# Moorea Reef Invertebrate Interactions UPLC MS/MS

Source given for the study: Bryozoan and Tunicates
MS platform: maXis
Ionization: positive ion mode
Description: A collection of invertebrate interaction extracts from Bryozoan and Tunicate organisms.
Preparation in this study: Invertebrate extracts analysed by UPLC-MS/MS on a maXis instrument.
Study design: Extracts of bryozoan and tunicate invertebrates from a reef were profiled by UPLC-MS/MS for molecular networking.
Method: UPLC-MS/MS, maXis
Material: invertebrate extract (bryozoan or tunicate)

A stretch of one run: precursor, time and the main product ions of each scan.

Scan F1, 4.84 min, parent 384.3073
139.1111	234
147.1194	273
149.0120	234
163.0201	224
165.0274	195
201.0808	249
242.9263	244
272.8353	224
290.8699	234
304.8863	200
314.2066	254
317.9035	215
331.1928	298
332.2216	200
340.2487	229
341.1996	219
363.2997	215
384.3059	1000

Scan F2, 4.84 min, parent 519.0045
173.0981	312
288.1975	312
352.4075	335
358.9229	347
395.4881	494
397.9108	323
398.8437	312
424.4682	288
425.1464	394
442.4896	1000
443.1104	306
451.4864	488
461.1599	300
491.4726	306
498.4939	706
498.9971	341
501.2078	306
507.5093	306

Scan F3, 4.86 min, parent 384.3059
104.8673	307
175.0136	458
190.0615	477
197.9902	320
231.0048	261
249.0748	373
271.1983	327
275.0738	268
280.1607	307
305.2162	327
315.1716	307
331.2131	418
332.2292	268
335.2372	274
336.9121	353
341.2436	274
381.0332	268
384.3115	1000

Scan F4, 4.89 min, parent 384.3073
53.0469	191
135.1170	203
165.0273	237
193.9862	216
199.0551	178
216.0785	153
243.1216	191
258.0630	186
261.9017	191
268.9494	220
308.8687	153
313.1967	157
331.2199	242
331.2420	347
332.2105	161
354.8759	203
363.2238	220
384.3075	1000

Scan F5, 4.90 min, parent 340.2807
138.0202	174
152.9467	162
189.1278	166
198.9683	178
219.9435	228
243.8978	216
250.8770	191
252.9099	166
256.8856	195
267.1164	162
270.8744	170
270.9202	162
278.1239	166
308.9354	216
313.2010	174
331.2261	187
338.4133	162
340.2786	1000

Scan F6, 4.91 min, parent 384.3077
159.0526	172
178.0953	160
195.0711	168
219.1419	225
243.1063	160
247.0795	156
248.9872	198
255.8951	179
261.0818	225
274.8432	168
276.9013	156
287.9951	202
290.9019	202
298.8804	168
309.2326	160
327.9037	172
340.2672	164
384.3053	1000

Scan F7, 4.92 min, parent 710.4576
266.1031	126
297.2939	123
341.1116	129
367.7566	140
376.8094	126
415.8273	120
425.8769	112
437.1942	1000
438.2025	304
440.2123	218
466.3257	181
498.4866	129
531.7933	123
559.4107	158
575.1332	117
605.1946	126
608.1928	129
657.4830	120

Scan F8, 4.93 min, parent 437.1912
127.0410	91
155.0100	87
194.0917	73
208.9866	85
267.0969	71
280.8705	125
282.1754	91
289.1338	87
303.1170	123
324.0576	100
351.0312	96
355.3786	85
359.2479	98
368.8827	79
393.7718	139
395.1991	154
424.2367	77
437.1922	1000

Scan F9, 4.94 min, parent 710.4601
135.0016	126
184.0663	120
197.0460	98
247.9369	120
287.1957	120
298.2618	118
359.9601	106
417.1100	126
433.8771	123
437.1908	1000
438.1980	669
439.1917	266
465.8318	112
490.8998	101
536.3991	151
573.2839	120
650.8698	104
664.4322	106

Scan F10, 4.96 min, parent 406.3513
146.1052	262
176.1230	262
185.1010	295
197.0733	246
222.1492	284
240.2706	262
246.9073	262
254.9094	262
263.8914	262
300.2859	803
300.3156	279
300.8881	328
301.2943	284
303.2941	251
312.2137	246
344.3183	579
404.3759	251
406.3498	1000

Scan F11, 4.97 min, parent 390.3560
99.0695	208
146.1122	315
149.0307	244
212.9672	234
221.0891	213
258.8814	320
266.2812	208
268.1019	213
283.8848	203
284.2885	259
297.1734	294
304.9103	259
322.9124	239
328.3155	589
330.3315	213
350.8631	228
363.2274	203
390.3529	1000

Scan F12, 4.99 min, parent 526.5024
112.9885	290
250.1759	257
322.0515	303
341.2359	250
369.1318	303
375.8750	401
384.2464	257
386.4759	263
395.4819	572
407.0358	335
413.7809	395
418.8292	290
425.3919	270
437.1902	1000
444.8281	270
452.1521	316
463.1561	263
488.3639	296

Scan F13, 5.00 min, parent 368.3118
104.1149	452
106.0866	495
124.9956	398
130.0626	441
134.9412	430
152.9883	484
192.8795	430
253.9289	581
274.9482	505
280.9133	473
287.1548	441
304.1779	441
314.8500	516
318.8791	452
324.2325	419
341.2506	495
352.3384	548
368.3088	1000

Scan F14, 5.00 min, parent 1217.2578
94.1300	83
246.1514	62
296.2541	1000
297.2557	274
301.1432	62
357.3416	87
403.9718	60
817.4308	60
870.1387	78
946.6373	67
948.5048	78
963.5224	69
974.7109	62
1002.6529	62
1032.9449	89
1045.3192	64
1053.9410	71
1109.7991	102

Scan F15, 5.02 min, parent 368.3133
105.0689	414
130.0831	496
131.0034	613
181.1472	414
201.0750	450
214.9514	432
215.8856	478
229.1583	432
234.9422	396
235.1312	396
258.9615	648
279.9243	514
295.9576	478
309.9007	432
322.8839	459
352.3141	1000
353.3198	414
368.3135	622

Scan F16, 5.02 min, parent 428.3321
135.0823	357
148.1222	357
149.0484	315
168.1824	329
177.9570	357
179.2276	280
185.0766	294
261.9660	273
265.0170	308
268.9624	301
289.9321	399
298.9419	273
303.1175	294
314.8537	350
353.8911	518
359.2506	287
363.2047	308
428.3281	1000

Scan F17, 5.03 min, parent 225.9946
80.9565	333
104.9558	286
111.1210	238
120.9507	500
135.0823	250
138.9633	327
139.9639	322
150.0246	327
156.9772	1000
166.9620	286
169.8995	327
171.9668	244
174.9911	315
176.9820	262
184.9630	303
191.0224	250
209.1301	303
215.1381	256

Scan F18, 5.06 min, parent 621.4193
173.0903	309
321.1994	266
331.2000	288
333.9204	252
334.8988	374
341.2290	281
341.9054	309
349.2224	353
350.8895	288
356.9061	252
395.3954	482
401.8444	324
418.0121	324
423.3152	367
447.8668	259
453.4021	288
463.2852	302
621.4138	1000

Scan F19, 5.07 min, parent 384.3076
111.9992	87
131.0057	96
135.1147	102
136.9310	94
158.9295	87
181.1258	89
184.1146	81
213.9291	73
227.0496	102
233.0923	102
238.9713	127
244.8645	91
305.9011	85
312.9790	87
329.9919	81
335.2408	94
338.9839	85
384.3081	1000

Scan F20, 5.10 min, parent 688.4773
107.8827	192
217.7747	188
274.2748	1000
275.2713	214
276.2857	232
296.2522	616
301.1331	179
398.1209	205
400.8242	174
419.2775	179
437.2306	201
482.0248	179
526.8233	192
574.0266	214
580.0801	174
626.7504	188
633.3053	228
661.2925	205

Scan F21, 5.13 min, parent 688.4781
184.0742	318
274.2705	1000
277.1526	426
295.0038	217
320.0490	419
340.2771	248
359.2432	310
368.3058	364
409.0128	395
410.8572	248
483.1959	240
507.0981	380
513.0590	256
523.0137	271
564.7512	279
576.4070	256
581.3887	233
652.9055	434

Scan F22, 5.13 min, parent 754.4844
184.0711	50
239.9963	50
263.0554	68
307.2977	60
338.9145	54
340.2806	1000
341.2847	211
342.2913	115
371.7875	66
437.1920	293
438.1903	60
483.3358	51
487.8019	60
517.1624	56
593.2123	58
663.0685	54
672.7167	56
751.6031	53

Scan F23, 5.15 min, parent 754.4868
184.0581	65
243.1372	49
256.1623	62
340.2807	1000
340.3311	49
341.2803	398
361.2630	51
388.2772	53
419.1067	58
427.2570	49
437.1872	406
438.1907	81
557.7746	84
579.1611	54
616.7525	66
658.8298	57
664.7344	58
696.4150	69

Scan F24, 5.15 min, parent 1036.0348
115.0369	1000
249.0687	414
318.3115	457
437.2018	319
793.1625	259
807.7086	207
813.7115	207
839.2993	233
869.4478	276
891.6154	241
914.0920	259
943.9958	811
944.0592	276
944.8282	216
945.0045	276
946.0085	379
952.3078	181
989.4409	224

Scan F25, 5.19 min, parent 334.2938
89.0784	75
100.0798	77
103.0604	67
104.0156	67
104.0713	77
118.0829	68
132.0990	281
134.0787	76
162.1118	243
166.1295	64
171.9617	79
215.2229	76
221.0835	75
233.9587	69
242.2457	1000
243.2499	314
286.2724	288
334.2936	113

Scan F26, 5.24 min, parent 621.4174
141.0226	70
209.1993	58
323.2345	55
330.8816	61
335.2520	68
338.8341	84
372.3517	73
391.2261	48
424.8431	55
437.1985	50
449.0251	67
477.0425	51
504.9597	71
512.5729	50
521.3006	63
524.7440	61
526.8922	55
621.4155	1000

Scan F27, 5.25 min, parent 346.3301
102.0915	107
109.8459	36
116.0707	32
184.1579	38
221.9301	39
224.1043	40
234.1078	32
248.9557	32
256.8759	29
282.9275	42
284.2935	1000
285.2971	223
286.2990	67
287.2968	35
328.3190	153
328.3935	31
329.3205	41
346.3311	477

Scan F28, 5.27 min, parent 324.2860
107.0827	538
122.0646	505
130.9967	452
200.9990	441
209.9191	484
215.0158	495
228.9508	355
229.0863	365
235.2839	419
248.9274	527
256.8982	602
267.1651	473
269.9225	538
284.9451	365
290.9052	570
301.9035	398
309.9009	376
324.2867	1000

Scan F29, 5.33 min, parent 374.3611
76.9940	153
102.0947	226
123.1237	153
168.9545	190
184.9359	156
266.1569	144
312.3245	1000
313.3255	603
319.1882	150
329.8943	165
344.3108	177
344.9754	156
346.8732	174
354.3367	495
354.8840	245
355.3293	147
356.3679	168
374.3658	492

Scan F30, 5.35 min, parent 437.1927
123.1215	41
125.0579	49
163.0911	51
168.0276	51
208.1073	41
213.9232	61
223.0987	43
229.0799	45
238.9251	42
241.1561	45
254.1350	42
259.1086	41
303.1172	104
304.1154	52
328.3231	50
377.1884	55
434.3793	51
437.1930	1000

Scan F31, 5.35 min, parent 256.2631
97.9875	109
105.0648	136
107.0906	124
124.0081	129
126.8414	114
129.0936	117
131.0034	141
138.9961	122
168.9725	114
186.9347	117
194.9013	129
202.9803	136
214.9945	139
234.9405	122
235.0640	122
240.2733	218
252.1982	112
256.2623	1000

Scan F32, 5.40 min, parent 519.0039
64.0881	372
142.8755	455
184.0747	802
187.1361	372
215.1819	372
349.0177	405
353.9361	471
426.8169	372
435.8592	430
442.9259	397
451.4937	430
455.9422	405
460.4807	405
480.9686	388
498.4860	769
499.0146	471
516.3195	413
517.1732	1000

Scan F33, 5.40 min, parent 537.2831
183.9527	469
236.1602	414
249.1093	396
261.1104	396
296.2211	504
333.9856	432
335.1133	406
371.9600	532
396.8203	469
418.8336	487
421.3033	622
428.8451	631
434.4941	595
439.3184	1000
441.3173	522
458.3194	450
459.3451	469
464.8616	396

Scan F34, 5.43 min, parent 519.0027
119.1051	461
164.0096	480
184.0736	814
185.0766	784
207.0013	451
360.3031	559
370.1707	529
395.4782	863
413.7325	529
431.8902	451
442.9886	480
450.3364	510
457.2129	461
464.1243	461
479.2125	471
507.4988	1000
507.5817	461
517.1666	549

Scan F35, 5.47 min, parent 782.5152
141.1666	75
184.0715	83
257.8553	79
278.9037	93
309.0575	83
368.3121	1000
369.3150	353
370.3087	73
380.8391	73
396.8877	73
425.2283	75
437.1922	347
438.1960	214
530.2070	89
669.7280	73
671.1030	77
707.6396	97
712.3723	83

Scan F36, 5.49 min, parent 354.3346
98.9705	268
106.0852	758
166.9312	274
199.1449	325
224.9058	344
243.9006	268
248.9461	350
266.9049	293
269.9256	350
271.8997	376
276.9192	287
283.1549	325
290.1659	299
299.9263	274
313.1761	293
336.3297	299
338.3375	548
354.3337	1000

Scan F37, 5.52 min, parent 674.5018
117.0922	1000
135.0084	584
175.1265	520
251.2109	636
254.1924	597
261.2778	662
360.1939	520
368.3250	844
379.3850	662
396.3492	948
414.9191	636
437.1878	896
475.1025	506
516.9772	545
535.7910	532
573.0837	571
575.2999	675
625.1931	571

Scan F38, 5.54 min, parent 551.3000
115.9614	544
211.1456	522
269.2106	533
348.0377	733
358.9644	611
361.8719	567
391.0845	489
435.3141	489
437.1842	1000
451.4867	633
453.3291	489
454.3409	689
471.3427	755
493.2336	500
505.4246	489
509.0727	478
510.0183	578
549.1882	900

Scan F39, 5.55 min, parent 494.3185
109.1009	157
147.1176	141
173.1452	157
184.0733	1000
185.0795	151
201.1259	157
215.1732	138
215.2083	138
224.1102	138
244.1151	147
313.1164	141
323.2488	141
350.2974	151
381.2469	144
413.3446	151
421.3369	144
437.1892	263
477.3031	141

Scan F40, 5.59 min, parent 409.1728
90.9806	736
102.0974	736
119.0834	765
139.0383	750
157.1368	839
193.0261	956
206.1437	780
219.1828	677
248.9837	618
263.9140	736
300.8881	662
310.9169	721
323.2128	691
325.9253	647
339.6837	794
345.1750	780
370.8369	1000
374.2728	588

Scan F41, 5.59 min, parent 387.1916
90.9293	79
130.9966	87
132.1022	106
146.1232	97
175.0150	200
184.1143	73
188.9744	73
231.0712	106
240.2714	113
256.2711	70
257.2711	66
266.2810	94
283.2451	78
284.2946	298
298.3105	66
318.8757	65
328.3195	1000
372.3513	75

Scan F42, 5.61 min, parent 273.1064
107.0702	652
112.0265	598
112.9906	1000
116.9271	598
119.0967	554
126.0229	500
135.1192	576
150.0309	522
175.1082	543
176.9686	500
187.0625	609
198.9272	554
209.0581	554
220.1673	554
228.9866	576
254.2777	500
254.9220	576
262.9648	554

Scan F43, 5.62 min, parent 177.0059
46.0242	544
83.8979	411
98.9764	500
116.9292	444
116.9766	489
120.9551	478
121.0279	511
125.0134	522
129.0732	433
130.0490	622
132.9891	411
138.9515	478
139.9470	489
140.9539	433
149.0580	411
152.9514	622
156.9672	500
174.9730	1000

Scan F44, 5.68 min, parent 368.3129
50.9758	85
98.9765	69
112.1171	73
119.0812	65
135.9761	80
162.9794	64
233.0285	65
233.0831	62
247.1230	73
263.8785	86
268.2619	196
274.9187	75
276.9043	73
279.0664	67
329.8944	78
365.9581	62
365.9872	67
368.3120	1000

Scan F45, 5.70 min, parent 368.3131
109.1007	59
131.8653	50
161.1327	46
187.0244	48
192.8768	48
211.2060	46
216.0959	49
217.7481	46
224.8878	61
229.1582	49
242.9012	53
268.2641	117
270.9102	56
283.0810	47
283.9216	52
309.8759	52
335.7469	62
368.3131	1000

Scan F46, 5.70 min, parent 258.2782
91.0583	625
96.9292	562
119.0877	490
172.0710	531
173.9311	542
177.0718	510
179.9898	531
194.9068	458
196.1528	490
198.9155	583
200.0018	458
200.9480	479
209.1674	479
214.9513	500
216.9285	490
227.9975	615
234.9405	1000
252.9505	479

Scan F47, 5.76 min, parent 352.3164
95.0838	400
98.9745	448
106.0878	647
128.9626	390
149.0096	495
171.0006	476
177.0111	514
180.9572	390
192.0988	448
212.9138	419
222.8999	457
236.9005	448
250.9335	448
254.9074	1000
284.8812	514
291.1901	400
336.3307	714
337.3252	409

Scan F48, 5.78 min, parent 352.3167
106.0903	463
111.1001	355
112.0771	463
138.1369	488
194.8987	347
200.1342	372
215.0477	380
236.9097	388
237.9149	405
243.8665	413
262.1303	364
279.0997	421
291.1867	388
310.3036	479
329.8764	421
330.3932	504
336.3242	1000
337.3252	628

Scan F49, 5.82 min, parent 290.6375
112.9927	1000
119.0182	384
124.9311	341
135.0845	362
136.0432	486
163.8896	384
174.9950	341
184.0771	652
193.0785	406
203.0256	377
203.1277	348
213.0049	377
213.2226	348
217.9477	406
240.0933	348
240.1163	435
246.9603	384
265.0104	370

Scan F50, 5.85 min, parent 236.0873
129.0235	341
131.0007	1000
133.0671	370
135.0545	398
135.0827	319
149.0117	398
150.0406	362
150.9654	377
158.0505	341
173.9468	326
181.0882	427
203.8994	427
205.0342	406
213.9639	435
226.9595	319
230.9683	355
233.0465	326
234.1896	420

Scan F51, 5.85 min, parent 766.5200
104.1007	29
184.0724	311
185.0736	33
237.2065	33
352.3220	100
353.3149	40
372.9770	30
374.2187	29
390.7536	35
424.2510	32
437.1915	1000
438.1945	225
439.1991	79
454.1658	45
478.9073	37
592.9017	49
621.4283	42
644.7432	35

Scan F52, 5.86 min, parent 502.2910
107.0846	496
109.1009	463
115.0571	439
129.0517	496
133.1153	439
145.0998	610
171.1305	521
184.0768	447
200.1977	1000
201.2047	455
228.2328	480
256.2619	699
302.2005	463
332.1161	439
343.1861	463
363.2751	471
391.8791	431
437.1929	708

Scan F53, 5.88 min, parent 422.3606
119.0812	562
129.0552	712
132.0664	675
132.1007	675
133.1039	587
146.9840	637
166.0663	625
232.1791	562
252.0625	712
263.0875	550
284.2972	687
294.8841	550
297.0775	787
330.8306	625
357.3568	1000
358.3576	575
388.7982	587
420.3542	600

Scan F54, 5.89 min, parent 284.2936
62.8900	169
104.1068	133
107.0866	149
108.0892	192
111.9317	140
135.0822	162
137.0100	234
147.0734	169
154.9447	344
160.1226	166
198.9258	136
198.9567	179
204.0073	162
206.1207	140
206.8781	182
208.0269	143
260.9045	172
284.2930	1000

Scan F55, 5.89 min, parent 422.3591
109.1028	546
149.0968	512
199.9764	744
200.0580	500
205.0854	512
208.1588	605
214.1879	628
256.2638	535
284.9043	593
313.2030	558
313.3276	535
316.0404	825
351.1684	535
357.3503	628
358.3530	791
367.1230	605
420.2305	686
420.4025	1000

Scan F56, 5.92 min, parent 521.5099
104.1075	197
136.1290	172
184.0727	1000
283.9012	187
303.0132	197
338.3063	313
365.3642	194
383.2503	169
415.2262	180
442.5110	201
451.4886	303
460.4327	225
480.4985	197
481.2355	232
482.2405	257
498.4804	204
499.2538	194
502.3250	208

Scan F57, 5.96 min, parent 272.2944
118.9205	1000
127.0811	384
131.0009	336
134.9365	328
154.9421	864
167.0337	344
172.9569	304
173.0559	440
174.9449	376
215.1757	328
216.9415	320
219.9252	328
228.9804	456
234.9791	448
252.9503	352
254.2838	432
255.2902	336
270.3338	424

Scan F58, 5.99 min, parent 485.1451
95.0856	860
107.0928	930
130.9919	860
175.1555	719
185.1143	755
240.9151	789
256.2574	789
284.2869	877
285.1628	965
305.1116	1000
309.2284	860
325.2737	825
330.0277	789
366.4030	719
415.2831	755
428.8528	737
450.2516	947
485.1419	807

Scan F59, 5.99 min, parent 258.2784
96.9252	387
98.9744	459
131.0000	387
134.0255	450
136.9238	432
159.0773	396
161.0325	414
170.9613	406
174.9818	414
186.9346	441
198.9146	658
210.9372	450
234.9392	387
236.8481	441
236.9555	829
252.9536	1000
254.9568	396
256.3017	703

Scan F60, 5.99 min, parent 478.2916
93.0658	397
108.1161	355
124.9978	355
149.1308	438
164.0016	455
184.0709	405
199.0511	488
200.2014	364
290.3384	372
312.7464	521
313.2769	496
325.0638	463
337.2721	1000
339.2863	769
354.2613	364
365.1629	455
422.3043	380
429.7018	388

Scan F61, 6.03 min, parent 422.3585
102.0932	170
114.0947	132
121.0993	132
132.1005	158
149.0967	161
153.0619	152
184.0711	221
198.9706	207
222.1815	132
291.9129	132
292.1576	170
313.2002	218
329.8830	190
353.1613	147
357.3537	175
419.3944	236
420.3434	428
422.3563	1000

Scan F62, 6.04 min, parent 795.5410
150.9750	466
184.0737	698
270.1866	396
318.8006	448
352.3171	371
407.3364	388
420.3541	500
437.1924	552
438.2069	509
496.2939	371
500.2631	405
509.8554	466
682.7242	405
698.1518	379
701.2138	371
704.2139	362
770.3384	405
795.5447	1000

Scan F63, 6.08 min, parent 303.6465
124.9992	511
145.0183	372
154.9403	380
160.0496	453
177.8481	365
183.9903	372
184.0709	876
203.0964	416
208.0641	365
212.2331	993
213.2381	380
216.8801	365
228.9865	372
240.0961	1000
265.1042	416
270.3143	409
279.9307	416
285.9930	365

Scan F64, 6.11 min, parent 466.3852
129.0506	178
136.9332	206
139.1133	190
184.0718	178
198.0516	202
229.1491	213
244.1303	182
256.2638	225
266.2811	194
316.1677	174
325.2726	375
341.2282	237
352.3195	316
360.3633	186
370.8788	249
386.2061	174
464.3692	391
466.3878	1000

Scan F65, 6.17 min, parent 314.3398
110.0960	130
121.0207	155
125.0023	123
130.1534	130
156.0888	135
156.1664	125
157.1812	135
172.9547	135
174.1837	288
174.2085	148
175.1917	183
192.9570	120
202.2137	226
203.2156	148
239.9531	125
294.9190	193
312.3306	178
314.3406	1000

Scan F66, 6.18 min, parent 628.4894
148.0326	117
152.0672	139
217.1117	131
244.9889	144
297.1597	125
327.9176	136
340.0797	164
350.2933	119
352.3164	1000
353.3181	656
353.4198	117
354.3365	194
384.1257	136
429.8176	150
439.8336	156
447.2184	117
448.8729	119
486.8050	131

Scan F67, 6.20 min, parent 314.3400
154.1813	145
156.1865	163
174.1825	363
192.9514	151
202.2123	289
217.9478	188
239.0881	172
240.2646	366
241.2674	145
257.2615	154
258.2794	1000
259.2792	203
276.9108	148
292.9064	157
294.9195	185
295.3133	209
312.3221	145
314.3376	662

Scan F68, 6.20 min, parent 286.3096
99.0101	323
149.0168	284
176.9740	284
179.9685	219
198.9680	271
199.9878	239
200.9270	226
208.9201	213
230.9986	335
236.9493	264
241.8609	232
246.9823	303
259.0671	245
267.9163	406
268.2970	284
280.0574	232
284.2569	303
286.3081	1000

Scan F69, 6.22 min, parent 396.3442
132.1030	20
136.0155	22
146.1205	22
150.1089	20
184.0660	21
209.1790	21
211.1483	22
245.1944	22
294.1297	21
300.0847	24
306.6947	25
327.7438	21
335.1424	25
338.3424	115
338.7019	21
350.3231	20
378.1576	20
396.3435	1000

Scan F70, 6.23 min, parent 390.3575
133.1107	161
149.0213	308
166.1047	126
190.2452	132
209.1358	134
256.2592	166
273.8512	150
278.1965	155
298.3091	1000
299.2033	140
299.3266	174
310.3069	150
314.2082	132
326.3429	184
341.1794	147
342.3377	413
343.3495	240
390.3601	271

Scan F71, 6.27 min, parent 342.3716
98.1156	234
102.0893	176
106.0887	172
123.0487	188
170.1796	169
173.1948	169
174.1857	218
192.9017	169
219.0827	153
228.1297	161
231.1467	161
240.0917	184
262.9326	203
263.0391	215
269.0961	192
283.2613	149
299.1620	161
342.3703	1000

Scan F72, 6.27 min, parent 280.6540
131.9933	476
134.9413	437
136.9335	466
138.9305	456
139.0313	427
141.0035	495
149.0220	767
151.1463	466
152.9539	563
158.0556	447
163.1470	447
172.9479	1000
192.9531	456
206.1208	573
239.9377	660
255.1412	456
277.9079	476
279.1195	505

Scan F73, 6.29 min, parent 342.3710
161.9628	218
179.0838	185
194.9319	222
214.1357	181
220.0582	181
230.0775	210
230.2530	358
250.9144	243
250.9365	181
282.2752	243
282.3087	189
286.1144	214
298.3095	189
298.3495	181
322.8875	198
327.3524	185
330.3822	226
342.3745	1000

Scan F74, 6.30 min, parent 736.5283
107.0846	240
164.1087	262
176.1468	235
184.0771	558
328.2491	251
334.9313	229
359.2537	1000
360.2672	229
378.3313	284
379.3371	219
386.2376	235
393.3767	295
552.9837	306
575.8100	224
595.4982	317
644.0013	235
696.2675	235
731.4928	328
